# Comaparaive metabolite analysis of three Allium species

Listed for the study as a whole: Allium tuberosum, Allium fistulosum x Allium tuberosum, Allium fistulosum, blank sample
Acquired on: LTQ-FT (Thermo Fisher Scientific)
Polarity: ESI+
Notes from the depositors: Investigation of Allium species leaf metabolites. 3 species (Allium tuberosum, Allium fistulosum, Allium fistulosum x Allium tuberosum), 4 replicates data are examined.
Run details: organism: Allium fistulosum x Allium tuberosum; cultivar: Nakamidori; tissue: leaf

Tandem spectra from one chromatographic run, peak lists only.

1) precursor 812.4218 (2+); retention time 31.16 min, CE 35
tall [33-100%]: 680.376	681.099	736.888	737.576
medium [8-33%]: 667.043	723.126	723.818	789.024	794.666	802.713	1165.527	1166.636
short [0-8%]: 666.351	682.006	728.697	738.449	790.021	793.844	995.548	996.498	1066.471	1067.538	1164.570	1167.602	1222.674	1223.538

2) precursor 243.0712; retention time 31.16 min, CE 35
tall [33-100%]: 225.150
medium [8-33%]: 202.111	220.033
short [0-8%]: 157.088	168.870	181.151	192.926	197.110	199.013	207.262	212.232	214.953

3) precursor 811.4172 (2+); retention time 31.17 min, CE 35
tall [33-100%]: 680.058	736.618
medium [8-33%]: 666.109	680.998	722.681	737.527	788.081	1164.618	1165.598
short [0-8%]: 456.142	727.676	788.982	793.123	794.227	801.690	994.455	1065.410	1066.467	1221.583	1222.608

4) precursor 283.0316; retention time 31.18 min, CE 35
tall [33-100%]: 267.087
medium [8-33%]: 265.302
short [0-8%]: 208.867	219.074	250.984	268.110

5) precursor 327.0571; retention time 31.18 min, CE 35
tall [33-100%]: 163.001	236.942
medium [8-33%]: 147.136	178.961	236.163	250.998	270.250	281.089	283.082	284.162	308.303	309.308
short [0-8%]: 121.021	195.078	233.150	268.926	285.866	295.075	311.088

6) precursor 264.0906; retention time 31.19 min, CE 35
tall [33-100%]: 248.984
medium [8-33%]: 189.902
short [0-8%]: 218.011	223.048	235.953	245.748	251.101

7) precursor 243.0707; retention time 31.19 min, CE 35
tall [33-100%]: 225.212
medium [8-33%]: 202.027
short [0-8%]: 128.911	169.046	192.888	197.123	199.070	207.088	215.154	221.208	227.267	234.165

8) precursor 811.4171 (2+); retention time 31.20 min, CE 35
tall [33-100%]: 680.110	736.588
medium [8-33%]: 666.065	681.022	722.654	737.517	788.123	793.245	1164.580	1165.593
short [0-8%]: 666.976	728.016	788.989	794.123	801.716	994.408	995.460	1065.482	1066.503	1166.527	1221.545	1222.548

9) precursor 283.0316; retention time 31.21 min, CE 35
tall [33-100%]: 267.020
medium [8-33%]: 266.015
short [0-8%]: 208.903	219.066	251.117	265.091	268.119

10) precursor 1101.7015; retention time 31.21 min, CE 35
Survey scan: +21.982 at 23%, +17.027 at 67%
tall [33-100%]: 665.258	666.376	1044.484	1084.612
medium [8-33%]: 339.203	485.264	486.230	607.219	647.405	648.345	892.379	893.367	971.328	1043.362
short [0-8%]: 372.329	391.300	392.282	487.146	504.294	505.346	514.425	535.091	537.092	599.386	608.202	633.309	637.312	745.371	746.477	834.175	891.214	970.330	989.483	1054.194	1074.617	1083.563

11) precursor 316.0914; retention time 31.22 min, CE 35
tall [33-100%]: 261.077	270.169	272.971	274.913	287.734	298.328	308.077
medium [8-33%]: 132.141	133.080	174.940	180.030	217.763	235.035	252.991	259.238	262.753	268.218	272.115	274.091	280.298	294.993
short [0-8%]: 121.106	149.168	198.076	215.214	215.867	217.044	227.249	229.849	230.782	233.275	258.012	271.082	283.236	300.224	303.181

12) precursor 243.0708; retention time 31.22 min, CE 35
tall [33-100%]: 225.163
medium [8-33%]: 199.194	201.944	227.066	235.258
short [0-8%]: 77.018	148.858	165.026	169.138	173.181	182.906	198.171	208.085	214.015	221.080	226.130	229.167	231.022
